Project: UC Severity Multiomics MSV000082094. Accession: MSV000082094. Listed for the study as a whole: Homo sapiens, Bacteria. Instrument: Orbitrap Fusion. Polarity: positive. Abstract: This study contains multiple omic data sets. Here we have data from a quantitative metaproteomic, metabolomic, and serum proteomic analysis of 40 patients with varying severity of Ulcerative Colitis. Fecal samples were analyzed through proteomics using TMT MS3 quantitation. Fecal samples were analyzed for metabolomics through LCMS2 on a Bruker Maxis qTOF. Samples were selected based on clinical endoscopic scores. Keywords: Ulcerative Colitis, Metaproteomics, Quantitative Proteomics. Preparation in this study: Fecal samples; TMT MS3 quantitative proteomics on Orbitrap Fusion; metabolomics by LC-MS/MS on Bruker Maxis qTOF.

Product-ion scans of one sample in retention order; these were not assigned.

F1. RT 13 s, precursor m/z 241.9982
STRONG: 162.993, 190.988, 163.993, 108.961, 218.981, 153.008, 164.988, 182.964, 126.971. WEAK: 134.998, 181.003, 192.985, 219.985, 191.987.

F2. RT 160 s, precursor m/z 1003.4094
STRONG: 221.101, 143.069, 203.093, 383.158, 221.064, 204.097, 185.077, 279.145, 97.030, 155.068. WEAK: 347.133, 144.071, 113.058, 186.087.

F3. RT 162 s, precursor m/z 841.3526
STRONG: 143.070, 203.088, 221.099, 185.079, 279.140, 113.059, 97.027, 117.053, 204.096, 173.079, 163.059. WEAK: 243.127, 261.056, 638.775.

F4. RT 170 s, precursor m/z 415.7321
STRONG: 185.162, 213.156, 129.101, 284.119, 244.126, 157.094, 371.153, 412.213, 226.115, 248.157, 185.087, 256.125, 363.180, 186.164.

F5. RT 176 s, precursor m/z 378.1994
STRONG: 136.075, 110.073, 120.082. WEAK: 132.081, 196.058, 91.050, 195.115, 202.104, 119.051, 184.101, 239.147, 129.099, 158.090, 130.062.

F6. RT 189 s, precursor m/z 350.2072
STRONG: 120.079, 233.166, 86.099, 193.100, 253.162, 136.072, 207.112, 215.146, 270.188, 110.073, 254.161, 121.083, 137.080, 133.069.

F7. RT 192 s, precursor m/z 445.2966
STRONG: 199.179, 227.173, 229.156, 215.139, 173.127, 136.076, 219.133, 213.164, 217.123, 185.166, 201.122, 186.126, 86.094, 110.071.

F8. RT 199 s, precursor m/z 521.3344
STRONG: 133.085, 120.080, 89.060, 203.100, 279.129, 136.074, 177.114, 143.115, 201.121, 129.101, 171.108, 503.302, 217.087, 213.121.

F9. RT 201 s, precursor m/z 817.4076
STRONG: 440.246, 441.252, 116.074, 215.139, 277.113, 229.156, 541.305, 294.174. WEAK: 538.227, 219.141, 325.161, 331.117, 453.189, 431.194.

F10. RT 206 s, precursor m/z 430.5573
STRONG: 209.101, 120.082, 156.075, 169.094, 110.071, 423.232, 215.134, 322.182, 201.120, 129.099, 199.176, 181.106, 136.074, 219.146.

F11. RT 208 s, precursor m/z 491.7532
STRONG: 187.107, 306.141, 223.155, 120.081, 159.113, 201.127, 229.154, 185.165, 263.133, 251.144, 243.140, 136.073, 231.115, 298.127.

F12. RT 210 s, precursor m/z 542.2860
STRONG: 430.331, 115.041, 448.343, 145.049, 163.060, 229.152, 227.176, 133.046, 295.101, 110.073, 215.138, 449.343, 245.110, 185.161.

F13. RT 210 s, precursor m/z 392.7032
STRONG: 209.101, 120.081, 322.186, 166.086, 210.103, 181.108, 192.075, 136.079, 166.059, 110.072, 116.072, 231.112, 149.022. WEAK: 132.105.

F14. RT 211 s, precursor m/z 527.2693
STRONG: 187.106, 249.122, 253.114, 277.114, 525.261, 120.082, 229.148, 209.099, 263.134, 322.186, 86.098. WEAK: 235.102, 265.115, 207.114.

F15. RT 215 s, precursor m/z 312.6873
STRONG: 120.080, 267.105, 221.100, 249.095. WEAK: 176.081, 121.085, 110.072, 103.053.

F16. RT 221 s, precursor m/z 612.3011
STRONG: 237.122, 265.116, 235.118, 238.124, 286.168, 110.074, 592.390, 120.082. WEAK: 266.122, 387.217, 246.179, 236.117, 101.071, 412.185.

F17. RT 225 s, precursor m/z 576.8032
STRONG: 286.174, 169.097, 322.187, 209.101, 287.177, 141.101. WEAK: 120.081, 189.123, 133.083, 298.139, 387.219, 528.240, 192.075, 229.152.

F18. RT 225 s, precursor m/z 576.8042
STRONG: 286.175, 322.186, 169.095, 209.101, 141.101, 287.177. WEAK: 387.222, 120.082, 229.154, 323.187, 189.123, 445.208, 215.139, 490.270.

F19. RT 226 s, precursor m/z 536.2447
STRONG: 237.121, 136.077, 235.113, 238.123, 265.113, 110.070, 263.137, 295.158, 192.099, 207.122, 120.081, 195.118, 193.098, 285.130.

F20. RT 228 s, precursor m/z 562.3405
STRONG: 133.085, 177.111, 199.096, 239.147, 283.171, 287.146, 302.150, 221.134, 331.173, 375.194, 195.123, 327.199, 261.127, 87.043.

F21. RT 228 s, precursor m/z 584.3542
STRONG: 133.084, 177.111, 195.119, 229.154, 287.150, 89.061, 243.124, 283.175, 331.172, 155.070, 199.094, 327.196, 137.061, 371.223.

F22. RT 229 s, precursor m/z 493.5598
STRONG: 237.122, 136.075, 110.070, 235.116, 120.080, 192.099, 238.122, 174.087, 193.097. WEAK: 166.060, 371.162, 283.139, 265.112, 285.136.

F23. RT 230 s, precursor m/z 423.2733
STRONG: 133.087, 177.110, 180.100, 89.061, 303.170, 87.045, 134.091. WEAK: 221.138, 265.161, 155.069, 210.114, 309.182, 199.125, 120.082.

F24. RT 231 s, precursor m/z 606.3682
STRONG: 133.085, 177.111, 239.146, 287.148, 371.224, 243.123, 327.198, 375.199, 195.120, 215.140, 283.175, 199.097, 175.096, 217.104.

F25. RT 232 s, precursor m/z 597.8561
STRONG: 133.087, 177.112, 239.149, 283.174, 195.119, 287.149, 89.062, 221.140, 327.197, 243.122, 155.073, 331.173, 415.257, 371.223.

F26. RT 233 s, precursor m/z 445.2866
STRONG: 133.086, 177.110, 89.060, 267.169, 250.141. WEAK: 213.161, 175.095, 221.131, 134.092, 173.128, 268.170, 283.171, 231.168, 136.079.

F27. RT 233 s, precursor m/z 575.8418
STRONG: 133.085, 177.112, 195.118, 283.173, 331.175, 287.147, 199.095, 327.198, 243.121, 155.067, 151.098, 239.148, 229.160, 371.226.

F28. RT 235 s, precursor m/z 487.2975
STRONG: 133.086, 177.110, 89.061, 155.068, 111.045, 195.123, 87.046, 261.133, 243.133, 327.201, 153.054, 283.175, 99.046, 217.107.

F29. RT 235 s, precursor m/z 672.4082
STRONG: 133.086, 177.111, 283.173, 327.200, 89.061, 287.147, 371.223, 155.068, 239.145, 175.094, 195.122, 243.122, 221.137, 415.252.

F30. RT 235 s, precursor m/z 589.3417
STRONG: 133.085, 177.110, 283.170, 243.123, 89.059, 155.069, 287.148, 305.154, 327.199, 199.094, 217.102, 195.119, 331.174, 375.197.

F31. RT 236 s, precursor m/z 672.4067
STRONG: 133.085, 177.110, 283.170, 327.197, 239.147, 221.137, 89.059, 287.146, 331.171, 371.228, 375.197, 195.120, 175.093, 243.119.

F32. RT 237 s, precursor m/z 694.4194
STRONG: 133.085, 177.111, 283.172, 239.146, 287.144, 331.172, 195.120, 89.061, 327.198, 221.136, 371.221, 459.275, 393.207, 243.120.

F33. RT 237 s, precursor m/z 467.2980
STRONG: 133.084, 89.061, 177.112, 111.044, 283.175, 131.073, 305.157, 147.118, 221.138, 199.095, 244.122, 129.104, 322.212, 180.098.

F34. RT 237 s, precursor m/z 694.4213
STRONG: 133.085, 177.109, 239.148, 283.171, 287.146, 327.199, 221.136, 371.226, 89.060, 415.245, 243.118, 419.220, 195.120, 375.196.

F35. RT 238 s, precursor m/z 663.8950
STRONG: 133.086, 177.111, 302.148, 239.147, 283.174, 327.199, 375.199, 331.170, 89.061, 287.147, 419.230, 371.225, 415.251, 303.150.

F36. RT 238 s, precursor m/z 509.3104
STRONG: 133.085, 177.110, 89.061, 99.045, 111.046, 175.093, 221.135, 155.072, 287.148, 180.099, 173.082, 219.121. WEAK: 87.045, 327.202.

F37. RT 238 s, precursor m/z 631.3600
STRONG: 133.085, 177.110, 239.147, 287.144, 89.061, 243.121, 283.172, 331.172, 199.094, 221.138, 327.197, 371.223, 628.404, 195.119.

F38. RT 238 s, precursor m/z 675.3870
STRONG: 133.085, 177.111, 283.174, 239.148, 327.200, 221.137, 243.123, 287.146, 331.171, 371.226, 195.122, 89.059, 375.199, 199.094.

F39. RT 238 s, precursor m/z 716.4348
STRONG: 133.085, 177.111, 239.148, 283.176, 221.137, 327.199, 287.149, 371.233, 175.095, 134.088, 331.172, 89.058, 243.119, 199.095.

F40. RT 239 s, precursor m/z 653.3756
STRONG: 133.086, 177.111, 239.148, 283.173, 327.199, 287.146, 195.122, 221.137, 89.060, 243.121, 371.225, 331.172, 199.096, 419.225.

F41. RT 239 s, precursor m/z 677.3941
STRONG: 133.086, 177.111, 89.061, 283.173, 221.138, 327.201, 305.153, 349.185, 287.147, 243.121, 331.173, 239.147, 261.132, 155.068.

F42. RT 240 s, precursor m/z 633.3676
STRONG: 133.087, 177.114, 283.173, 89.061, 195.121, 415.256, 287.149, 175.096, 371.226, 111.044. WEAK: 419.221, 243.129, 99.046, 239.147.

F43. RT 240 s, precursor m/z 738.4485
STRONG: 133.086, 177.111, 239.147, 89.061, 371.226, 221.139, 287.149, 283.172, 243.124, 327.205, 265.162, 349.182, 375.199, 175.097.

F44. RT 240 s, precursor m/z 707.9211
STRONG: 133.085, 177.111, 283.174, 327.198, 239.148, 195.121, 89.060, 287.147, 221.137, 155.071, 331.177, 243.122, 175.097, 371.223.

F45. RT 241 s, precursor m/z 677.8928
STRONG: 133.085, 177.111, 287.147, 89.061, 243.120, 283.174, 393.209, 261.131, 437.233, 195.121, 349.184, 481.262, 305.156, 375.202.

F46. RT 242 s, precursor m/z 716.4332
STRONG: 133.085, 177.111, 283.174, 239.149, 89.060, 327.201, 221.136, 331.172, 375.198, 371.227, 419.226, 175.094, 287.149, 195.123.

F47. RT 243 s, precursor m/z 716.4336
STRONG: 133.085, 177.111, 327.201, 283.173, 239.146, 221.136, 707.922, 371.226, 375.199, 708.423, 287.147, 331.174, 89.061, 199.096.

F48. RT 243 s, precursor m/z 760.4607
STRONG: 133.086, 177.112, 283.173, 327.199, 221.138, 89.060, 371.226, 239.147, 419.223, 415.255, 265.164, 287.149, 175.098, 375.199.

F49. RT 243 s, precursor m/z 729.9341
STRONG: 133.086, 177.111, 221.135, 283.173, 327.197, 239.146, 415.249, 331.170, 287.146, 89.061, 371.227, 195.120, 134.088, 375.194.

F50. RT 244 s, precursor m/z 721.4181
STRONG: 133.086, 177.112, 89.060, 481.263, 221.136, 283.176, 393.210, 437.237, 327.201, 243.120, 305.159, 415.250, 239.149, 287.150.

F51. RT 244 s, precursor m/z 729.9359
STRONG: 133.086, 177.112, 283.173, 89.060, 327.201, 239.147, 199.095, 221.139, 375.199, 175.096, 195.121, 415.250, 371.226, 287.145.

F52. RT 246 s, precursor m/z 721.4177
STRONG: 133.085, 177.110, 327.197, 283.172, 195.121, 221.138, 89.059, 239.146, 331.175, 375.201, 415.251, 287.148, 175.095, 155.069.

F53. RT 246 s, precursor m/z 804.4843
STRONG: 133.085, 177.111, 327.197, 371.225, 283.175, 239.146, 221.138, 415.251, 89.060, 375.199, 437.237, 459.275, 388.252, 432.278.

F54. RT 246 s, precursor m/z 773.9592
STRONG: 133.086, 177.112, 221.134, 327.198, 283.172, 175.097, 371.225, 287.144, 239.148, 243.120, 89.060, 415.248, 134.087, 375.190.

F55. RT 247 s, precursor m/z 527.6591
STRONG: 133.085, 177.110, 89.059, 283.174, 239.148, 327.199, 221.137, 371.225, 199.095, 195.121, 155.069, 287.146, 243.121, 481.258.

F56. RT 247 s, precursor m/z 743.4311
STRONG: 133.085, 177.110, 89.060, 283.173, 221.135, 327.199, 239.146, 371.223, 287.145, 265.163, 155.068, 415.252, 331.171, 375.198.

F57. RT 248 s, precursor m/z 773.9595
STRONG: 133.086, 177.111, 239.147, 371.223, 327.200, 221.137, 415.256, 459.283, 331.176, 89.060, 243.121, 283.172, 287.152, 178.116.

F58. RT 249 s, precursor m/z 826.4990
STRONG: 133.086, 177.112, 327.199, 283.174, 371.222, 221.136, 415.247, 89.061, 388.248, 432.274, 239.146, 459.274, 476.300, 520.328.

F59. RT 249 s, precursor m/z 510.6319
STRONG: 133.085, 177.109, 89.060, 155.067, 239.147, 131.068, 195.120, 283.171, 134.087, 287.143, 221.136. WEAK: 137.058, 87.042, 371.225.

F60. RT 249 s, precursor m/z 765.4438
STRONG: 133.085, 177.111, 89.062, 283.176, 239.148, 331.172, 221.137, 327.198, 375.204, 463.258, 371.223, 459.277, 349.175, 199.100.

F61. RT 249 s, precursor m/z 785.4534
STRONG: 133.085, 177.111, 221.136, 283.172, 327.199, 371.227, 239.149, 89.060, 375.198, 415.250, 195.122, 287.147, 331.172, 419.226.

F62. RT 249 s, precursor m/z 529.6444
STRONG: 133.086, 177.112, 89.061, 195.123, 221.136, 283.173, 239.150, 437.234, 371.227, 481.261, 393.209, 525.285, 199.095. WEAK: 327.198.

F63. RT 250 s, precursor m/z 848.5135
STRONG: 133.085, 177.111, 283.175, 371.226, 221.138, 327.197, 415.250, 432.279, 463.250, 419.229, 331.174, 840.497, 388.257, 476.306.

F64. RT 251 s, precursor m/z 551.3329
STRONG: 133.086, 177.113, 89.061, 327.203, 239.149, 195.122, 134.090, 415.254, 221.143, 199.096, 283.174, 155.072, 371.226, 175.098.

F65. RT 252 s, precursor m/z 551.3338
STRONG: 133.085, 177.110, 89.060, 239.146, 87.045, 195.118, 287.146. WEAK: 327.200, 137.060, 371.225, 283.175, 221.138, 375.201, 175.096.

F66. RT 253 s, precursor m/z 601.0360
STRONG: 133.086, 177.112, 89.061, 221.138, 283.174, 415.254, 371.228. WEAK: 239.147, 327.200, 87.047, 155.070, 287.148, 525.284, 481.261.

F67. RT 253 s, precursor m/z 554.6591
STRONG: 133.085, 177.110, 89.059, 229.153, 283.171, 239.147, 327.199, 221.135, 371.226, 175.093. WEAK: 195.122, 243.121, 215.137, 131.070.

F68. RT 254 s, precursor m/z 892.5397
STRONG: 133.086, 177.112, 221.137, 327.200, 388.248, 89.060, 371.226, 283.176, 134.089, 243.122, 287.149, 239.152, 265.161, 175.097.

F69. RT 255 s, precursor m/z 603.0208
STRONG: 133.085, 177.111, 283.172, 89.061, 327.198, 415.250, 239.146, 221.135, 371.228, 175.096, 481.257, 131.070, 459.274, 265.160.

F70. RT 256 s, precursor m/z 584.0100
STRONG: 133.086, 177.111, 283.177, 371.230, 229.152, 89.061, 175.098, 195.125, 415.250, 221.136, 327.199, 459.282, 219.119, 99.045.

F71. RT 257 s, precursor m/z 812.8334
STRONG: 133.086, 177.111, 327.200, 371.225, 283.172, 221.138, 415.252, 459.281, 388.252, 344.225, 239.147, 89.061, 219.122, 131.070.

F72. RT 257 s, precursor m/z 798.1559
STRONG: 133.086, 177.111, 327.201, 371.226, 283.174, 221.136, 415.253, 239.150, 459.278, 432.280, 388.251, 89.058, 437.231, 175.097.

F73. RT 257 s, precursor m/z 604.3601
STRONG: 133.086, 177.111, 89.060, 283.175, 327.205, 305.155. WEAK: 134.089, 178.117, 371.233, 221.133, 239.147, 349.182, 137.061, 525.289.

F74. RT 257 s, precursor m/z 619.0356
STRONG: 133.085, 177.111, 327.201, 221.136, 239.148, 89.059, 415.251, 175.095, 283.173. WEAK: 87.043, 371.227, 155.066, 137.060, 134.088.

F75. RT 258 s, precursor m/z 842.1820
STRONG: 133.086, 177.112, 371.227, 415.253, 327.200, 432.282, 221.137, 283.174, 459.279, 89.059, 476.309, 388.252, 520.332, 265.166.

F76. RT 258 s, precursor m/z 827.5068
STRONG: 133.085, 177.112, 371.225, 327.201, 283.174, 415.251, 221.137, 476.308, 265.164, 459.282, 432.283, 89.061, 388.255, 416.254.

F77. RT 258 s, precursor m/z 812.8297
STRONG: 133.085, 177.111, 283.173, 371.224, 221.135, 239.144, 327.197, 415.248, 459.272, 503.304, 344.222, 388.251, 87.045, 195.122.

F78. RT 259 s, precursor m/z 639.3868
STRONG: 133.085, 177.112, 283.176, 221.137, 89.060, 327.200, 229.153, 227.172, 175.095, 415.252, 459.286, 481.263. WEAK: 239.146, 503.307.

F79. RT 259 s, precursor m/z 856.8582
STRONG: 133.086, 177.111, 415.255, 371.226, 327.203, 388.253, 283.177, 344.227, 476.307, 459.281, 432.279, 221.138, 503.302, 520.334.

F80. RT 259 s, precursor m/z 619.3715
STRONG: 133.086, 177.110, 221.135, 466.228, 134.087, 89.058, 87.046, 137.058, 371.238, 111.046, 239.147, 155.073, 201.113, 591.308.

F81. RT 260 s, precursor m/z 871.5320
STRONG: 177.111, 133.085, 371.225, 327.200, 221.137, 459.277, 415.256, 283.173, 388.254, 432.277, 476.308, 344.226, 239.148, 520.331.

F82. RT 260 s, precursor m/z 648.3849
STRONG: 133.085, 177.111, 89.061, 327.201, 239.150, 221.135, 283.173, 229.155, 195.123, 415.258, 175.096, 349.180. WEAK: 305.154, 219.123.

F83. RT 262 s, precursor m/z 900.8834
STRONG: 177.111, 133.084, 221.135, 371.222, 415.252, 283.171, 503.304, 432.271, 89.060, 520.334, 476.305, 459.275, 388.251, 327.195.

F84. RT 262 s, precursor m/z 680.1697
STRONG: 133.086, 177.111, 89.061, 327.199, 221.139, 415.261, 283.171, 316.163, 239.148, 371.225, 175.095. WEAK: 547.332, 178.114, 134.089.

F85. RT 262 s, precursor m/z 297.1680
STRONG: 124.075, 285.156, 126.089, 136.074, 211.122, 110.061, 164.069, 225.140, 286.163, 96.081, 180.104, 283.136, 212.135, 272.145.

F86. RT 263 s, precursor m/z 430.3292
STRONG: 430.326, 428.305, 140.111, 159.092, 273.220, 161.132, 147.115, 128.072, 179.108. WEAK: 135.116, 156.104, 81.075, 133.098, 145.098.

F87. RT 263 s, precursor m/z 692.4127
STRONG: 133.086, 177.110, 283.177, 134.087, 221.131, 371.224, 239.145, 175.099. WEAK: 113.058, 327.199, 503.304, 265.157, 448.337, 525.278.

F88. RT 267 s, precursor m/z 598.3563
STRONG: 595.345, 596.349, 470.262, 471.264. WEAK: 345.178.

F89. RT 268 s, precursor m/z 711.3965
STRONG: 227.172, 326.240, 425.304, 199.178, 588.365, 199.142, 327.242, 228.176, 397.310, 489.305. WEAK: 475.287, 133.086, 560.364, 136.073.

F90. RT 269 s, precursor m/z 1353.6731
STRONG: 279.103, 309.115, 455.352, 293.119, 437.337, 441.151, 273.094, 455.173, 456.344, 295.098, 425.159, 435.152, 389.144, 419.151.

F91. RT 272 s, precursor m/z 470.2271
STRONG: 345.142, 346.142, 344.179, 180.100. WEAK: 468.311, 136.071, 327.127, 419.340, 223.133, 347.149, 176.090, 287.128, 178.082, 260.180.
